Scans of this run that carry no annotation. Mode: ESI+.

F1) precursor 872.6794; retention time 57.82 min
Large (over 40%): 530.696	859.694
Medium (10 to 40%): 453.917	854.971

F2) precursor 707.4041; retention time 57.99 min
Large (over 40%): 609.634
Medium (10 to 40%): 184.019	201.098	294.278	322.075	407.425	419.222	439.301	441.371	575.412	587.613	629.876	647.206	661.725	677.583	689.536	690.545
Small (up to 10%): 225.177

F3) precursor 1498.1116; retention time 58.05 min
Large (over 40%): 184.073
Medium (10 to 40%): 579.527	605.549	1298.217
Small (up to 10%): 99.912	119.085	120.101	185.077	246.185	278.170	562.690	655.564	693.937	783.643	870.122	1330.418

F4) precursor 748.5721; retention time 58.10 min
Large (over 40%): 184.002
Medium (10 to 40%): 436.233	508.674	579.489	606.656	607.628	650.737	651.721
Small (up to 10%): 170.007	185.171	280.316	364.370	372.074	434.407	625.921	642.750	649.569	729.934	730.767

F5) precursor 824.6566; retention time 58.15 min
Large (over 40%): 626.782	644.768	646.809	683.613
Medium (10 to 40%): 184.026	451.438	540.341	569.659	662.827	679.625	765.529	807.971	816.391
Small (up to 10%): 185.135	473.449	514.212	764.656

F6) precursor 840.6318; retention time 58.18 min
Large (over 40%): 183.982
Medium (10 to 40%): 655.671
Small (up to 10%): 185.015	186.040	491.334	536.198	556.230	656.629	710.222	764.755	782.804	797.553

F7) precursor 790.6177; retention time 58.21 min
Large (over 40%): 184.012
Medium (10 to 40%): 185.150	747.694
Small (up to 10%): 186.096	479.390	605.586	649.617	773.028

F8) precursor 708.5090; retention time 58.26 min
Large (over 40%): 496.268	552.331	608.393
Medium (10 to 40%): 495.265	551.328	607.390	664.456
Small (up to 10%): 439.206	440.207

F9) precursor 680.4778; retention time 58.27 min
Large (over 40%): 663.582
Medium (10 to 40%): 369.269	370.343	662.834
Small (up to 10%): 143.024	145.089	154.014	169.016	178.908	182.073	217.163	223.246	265.990	305.272	311.342	341.256	551.450	568.693	621.601	624.358	635.518	661.672

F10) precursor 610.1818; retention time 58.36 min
Large (over 40%): 285.009	355.070
Medium (10 to 40%): 149.045	221.084	239.095	281.051	299.061	400.984
Small (up to 10%): 167.055	225.043	266.998	268.978	282.279	344.976	415.036	418.995

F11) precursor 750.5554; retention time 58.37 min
Large (over 40%): 609.677
Medium (10 to 40%): 364.315	365.293	607.690	608.749	707.584
Small (up to 10%): 184.118	265.302	283.343	359.156	361.335	387.453	390.424	412.312	483.543	606.720	610.514	663.545	732.611

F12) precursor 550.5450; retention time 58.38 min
Large (over 40%): 265.284	532.588
Medium (10 to 40%): 264.286	266.268	520.618	531.685
Small (up to 10%): 282.255	283.290	284.311	285.294	530.686	533.193

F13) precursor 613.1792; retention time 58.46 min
Large (over 40%): 287.006	355.069	356.069	357.067	358.067
Medium (10 to 40%): 149.045	221.084	222.084	223.080	239.094	240.095	282.051	283.048	285.009	286.009	288.006	299.061	300.062	301.058	302.060	403.983	418.033

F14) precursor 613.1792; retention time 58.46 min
Large (over 40%): 357.119	358.287	594.720
Medium (10 to 40%): 222.150	355.988	595.740
Small (up to 10%): 221.117	269.161	282.147	371.178	482.369

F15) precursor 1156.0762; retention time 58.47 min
Large (over 40%): 588.664	589.554	590.655
Medium (10 to 40%): 654.767	753.627	1082.068	1137.831
Small (up to 10%): 465.343	502.341	505.147	522.913	528.268	907.863	987.506	1120.278

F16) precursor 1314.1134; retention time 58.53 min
Large (over 40%): 1296.204	1314.121
Medium (10 to 40%): 319.235	663.591	691.018	714.301	816.642	850.614	948.338	984.760	994.888	1048.748	1128.090	1172.902
Small (up to 10%): 367.374	652.880	679.356	689.188	765.608	983.942	1023.020

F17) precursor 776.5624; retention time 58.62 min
Large (over 40%): 733.518
Medium (10 to 40%): 184.095	385.368	392.369
Small (up to 10%): 414.322	447.265	452.920	483.260	613.613	635.699	653.651	734.780	746.789	758.794

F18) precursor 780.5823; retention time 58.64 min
Large (over 40%): 390.269	393.300	600.717	618.615	639.534
Medium (10 to 40%): 388.314	389.406	391.312	392.325	394.275	762.636
Small (up to 10%): 262.220	364.267	387.336	395.303	418.406	588.639	601.783	602.640	640.306	708.683	721.638

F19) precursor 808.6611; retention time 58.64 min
Large (over 40%): 184.073
Medium (10 to 40%): 185.077
Small (up to 10%): 125.000	146.982	186.077	264.268	484.322

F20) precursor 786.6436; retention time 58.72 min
Large (over 40%): 294.277	786.641
Medium (10 to 40%): 184.004	727.650
Small (up to 10%): 220.195	448.394	491.437	504.514	506.667	519.701	676.668	726.541	743.737	769.710

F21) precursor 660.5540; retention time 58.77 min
Large (over 40%): 339.274	643.539
Medium (10 to 40%): 287.195	625.579
Small (up to 10%): 269.137	313.221	361.234	387.371	644.201

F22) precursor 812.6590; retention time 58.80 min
Large (over 40%): 184.068	714.561	753.641
Medium (10 to 40%): 185.120	208.217	357.291	372.386	528.225	605.861	627.508	629.689	632.706	715.417	725.716	752.640	769.666	794.919
Small (up to 10%): 385.367	508.614	667.627	689.611

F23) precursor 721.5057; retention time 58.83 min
Large (over 40%): 251.212	311.218	455.261	565.740	578.636	580.635	581.521	612.272	623.820	641.447	679.518	703.683	704.542
Medium (10 to 40%): 184.020	463.411	635.689	658.683
Small (up to 10%): 480.427

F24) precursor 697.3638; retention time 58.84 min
Large (over 40%): 323.272	680.282
Medium (10 to 40%): 305.262	339.958
Small (up to 10%): 311.292	312.288	322.224	599.597	641.393	678.768

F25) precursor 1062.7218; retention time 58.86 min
Large (over 40%): 498.459
Medium (10 to 40%): 407.416	411.349	421.225	496.057	629.627	641.741	694.534	767.954	838.919	938.733	1001.895	1005.082	1045.920
Small (up to 10%): 441.377	458.361	499.581	678.570	714.751	717.629	974.201	1026.870

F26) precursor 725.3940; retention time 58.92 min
Large (over 40%): 681.635
Medium (10 to 40%): 601.619	612.534	626.392	627.599	682.717
Small (up to 10%): 163.927	287.350	343.370	349.244	585.802	667.427	679.628	696.404

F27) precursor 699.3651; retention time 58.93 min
Large (over 40%): 323.317	682.275
Medium (10 to 40%): 324.314	325.402	339.967	341.979
Small (up to 10%): 305.269	340.984

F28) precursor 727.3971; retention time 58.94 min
Large (over 40%): 165.173	301.260	367.416	409.502	537.319	546.764	547.638	564.651	565.681	586.602	629.655	684.123	692.663	697.450
Medium (10 to 40%): 193.155	503.612	523.288	534.628	580.630	643.780	669.533	708.403

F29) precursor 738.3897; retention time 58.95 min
Large (over 40%): 184.073
Medium (10 to 40%): 164.008	185.077	186.077	264.268	266.284	294.315	295.318
Small (up to 10%): 95.086	109.101	120.966	125.000	135.117	146.981	187.080	267.287	292.299	293.284	296.321	441.238	575.539	695.495

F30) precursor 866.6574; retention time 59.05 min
Large (over 40%): 184.005
Small (up to 10%): 524.363	582.358	681.658	784.673	807.481

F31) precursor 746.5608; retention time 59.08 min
Large (over 40%): 605.591	729.280
Medium (10 to 40%): 184.007	551.462	648.695	649.612	703.656

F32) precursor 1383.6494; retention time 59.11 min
Large (over 40%): 635.692	673.592	714.561	771.513	778.193	798.733	1022.776	1162.068	1242.974	1261.088	1336.933	1364.839
Medium (10 to 40%): 361.372	732.731	843.808	856.410	902.664	986.966	1038.884	1112.244	1318.032	1366.077

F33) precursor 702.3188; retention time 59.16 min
Large (over 40%): 364.260	390.257
Medium (10 to 40%): 339.287	392.283	684.581
Small (up to 10%): 313.322	561.417	683.911	685.578

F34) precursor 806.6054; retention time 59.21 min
Large (over 40%): 497.391
Medium (10 to 40%): 551.441
Small (up to 10%): 184.064	390.345	391.376	469.386	579.509	627.813

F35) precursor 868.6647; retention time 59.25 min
Large (over 40%): 184.016
Medium (10 to 40%): 185.013	683.647
Small (up to 10%): 186.075	207.959	525.402	583.481	584.272	661.722	685.487	770.779	781.684	783.595	808.786	809.442	850.122

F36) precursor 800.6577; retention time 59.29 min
Large (over 40%): 638.790	757.712
Medium (10 to 40%): 184.057	282.341	354.703	415.298	484.499	486.533	507.145	518.597	535.283	561.597	620.842	639.583	659.610	700.486	756.664	764.048	782.915
Small (up to 10%): 684.766	744.061	758.811

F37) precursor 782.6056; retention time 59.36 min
Large (over 40%): 184.073
Medium (10 to 40%): 146.982
Small (up to 10%): 95.085	125.000	390.309	498.311	577.518

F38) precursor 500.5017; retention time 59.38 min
Large (over 40%): 265.083	308.174	428.222	459.272	464.478
Medium (10 to 40%): 289.351	441.365	445.222

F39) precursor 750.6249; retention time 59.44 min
Large (over 40%): 183.968
Medium (10 to 40%): 184.993
Small (up to 10%): 186.057	609.620	707.577

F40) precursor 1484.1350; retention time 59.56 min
Large (over 40%): 780.586
Medium (10 to 40%): 389.381	392.250	704.629	1030.910
Small (up to 10%): 563.572	639.677	762.723	954.888

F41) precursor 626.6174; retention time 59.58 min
Large (over 40%): 315.200	339.398	340.372	581.667	609.146
Medium (10 to 40%): 210.104	217.959	269.300	298.235	323.293	521.451	563.727	568.632	613.189
Small (up to 10%): 201.207	523.512

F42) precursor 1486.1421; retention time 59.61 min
Large (over 40%): 392.319	780.629	781.677	782.653
Medium (10 to 40%): 389.399	390.404	393.296	704.666	705.667	957.066	1032.029	1033.013
Small (up to 10%): 394.315	563.658	564.680	639.704	640.616	641.728	706.672	762.681	955.081	955.941

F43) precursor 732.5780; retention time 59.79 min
Large (over 40%): 184.073
Medium (10 to 40%): 339.288	340.292	367.320	368.323	369.326
Small (up to 10%): 185.077	341.295	364.261	365.262	366.264	393.294	714.572

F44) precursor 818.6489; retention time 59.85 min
Large (over 40%): 184.024
Medium (10 to 40%): 185.028
Small (up to 10%): 186.029	633.687	677.679	775.734

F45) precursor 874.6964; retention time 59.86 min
Large (over 40%): 504.555	787.439	814.508	815.711	824.160	856.252
Medium (10 to 40%): 184.095	252.197	268.319	454.320	517.798	637.485	651.635	689.626	691.596	692.541	776.673	813.231	816.755	843.059	856.907	858.234

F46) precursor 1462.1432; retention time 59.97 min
Large (over 40%): 730.623	731.662	732.628
Medium (10 to 40%): 392.280	393.320	590.569	981.937	982.971
Small (up to 10%): 339.326	340.262	365.298	367.331	390.283	394.181	589.635	591.738	706.681	712.700	714.577	953.727	980.901	1321.237

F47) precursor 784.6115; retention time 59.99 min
Large (over 40%): 184.073
Medium (10 to 40%): 146.981	264.268	265.271
Small (up to 10%): 95.086	109.101	120.965	124.999	185.077	186.077	207.997	252.267	253.271	266.275	358.311	359.313	360.317	579.530	601.515	604.591	643.592

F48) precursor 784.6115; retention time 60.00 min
Large (over 40%): 604.637	622.606
Medium (10 to 40%): 602.676	603.656
Small (up to 10%): 264.316	592.709	605.787	606.610	620.691	621.610	643.653

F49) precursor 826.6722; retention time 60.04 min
Large (over 40%): 685.632	783.574
Medium (10 to 40%): 684.789
Small (up to 10%): 184.130	442.322	487.296	505.347	683.989	686.683	703.816	747.975	784.707	808.874

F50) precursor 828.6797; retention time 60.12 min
Large (over 40%): 687.675	785.614	810.701
Medium (10 to 40%): 184.064	769.581
Small (up to 10%): 414.380	443.377	645.711	666.811	685.758	686.714	705.748	786.372	811.838

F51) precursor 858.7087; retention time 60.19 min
Large (over 40%): 264.268
Medium (10 to 40%): 120.966	207.997	252.268	282.279
Small (up to 10%): 106.871	110.022	184.072	235.067	235.990	236.123	266.295	300.853	343.321	412.503	445.659	602.586	672.804	673.514	681.937	701.137	800.461

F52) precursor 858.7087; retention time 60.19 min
Large (over 40%): 782.683
Medium (10 to 40%): 620.674	673.690	771.629	800.866
Small (up to 10%): 208.038	638.713	651.736	760.649	800.099

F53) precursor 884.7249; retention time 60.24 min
Large (over 40%): 264.268	628.599
Medium (10 to 40%): 252.268	282.278
Small (up to 10%): 178.066	184.073	254.750	322.031	368.232	424.522	520.384	616.606	646.612	743.601

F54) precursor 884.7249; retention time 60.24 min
Large (over 40%): 808.766
Medium (10 to 40%): 826.784	849.715
Small (up to 10%): 620.602	646.825	647.645	664.816	809.729	825.883	866.214

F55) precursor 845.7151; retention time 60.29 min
Large (over 40%): 184.073
Medium (10 to 40%): 185.076	186.077
Small (up to 10%): 125.000	187.081

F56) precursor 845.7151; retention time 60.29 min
Large (over 40%): 184.064	828.034
Medium (10 to 40%): 185.112	506.347	507.455	653.836	701.766
Small (up to 10%): 705.564

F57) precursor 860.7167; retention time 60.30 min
Large (over 40%): 784.765
Medium (10 to 40%): 651.661	675.693	689.873	773.566	783.732	802.808	803.736	843.110
Small (up to 10%): 207.962	520.449	622.631	638.653	640.780	715.838	736.273	786.054	823.557	829.975	840.216	842.098	843.931

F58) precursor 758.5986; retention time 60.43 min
Large (over 40%): 617.595
Medium (10 to 40%): 184.056	390.331	391.340	702.642	713.904	735.728	748.250
Small (up to 10%): 163.035	282.101	294.307	297.265	369.404	392.470	419.239	491.357	505.846	636.728	638.627	661.771	679.677	740.728

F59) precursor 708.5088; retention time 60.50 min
Large (over 40%): 435.340	589.678	634.841	689.758
Medium (10 to 40%): 184.157	185.047	241.102	473.528	486.104	537.555	611.593

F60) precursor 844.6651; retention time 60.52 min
Large (over 40%): 184.037
Medium (10 to 40%): 185.016
Small (up to 10%): 186.053	466.406	506.377	659.771	703.669	721.470	785.619	801.652	826.775

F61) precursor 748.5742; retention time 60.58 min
Large (over 40%): 607.595
Medium (10 to 40%): 184.001	364.243	385.281
Small (up to 10%): 606.609	608.283	730.554

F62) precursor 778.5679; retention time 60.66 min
Large (over 40%): 598.685	616.735	735.589
Medium (10 to 40%): 262.285
Small (up to 10%): 280.240	414.492	467.376	469.306	495.294	538.366	586.721	597.577	600.630	615.791	628.850	630.800	634.904	637.660	654.844	655.687

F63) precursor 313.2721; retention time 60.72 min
Large (over 40%): 239.210	257.236
Medium (10 to 40%): 81.089	83.097	95.066	97.084	109.082	123.077	137.087	221.180
Small (up to 10%): 85.121	111.114	125.046	139.178	151.128	165.141	179.189	295.226

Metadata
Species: Mus musculus
Acquired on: LTQ Orbitrap Velos
This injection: time: 2 days; strain: C57BL/6J; material: brain cortex; method: LC-MS/MS lipidomics, positive mode, C18 150 mm; extract: MPLEx chloroform/methanol, lipid phase; treatment: wild-type West Nile virus
Project: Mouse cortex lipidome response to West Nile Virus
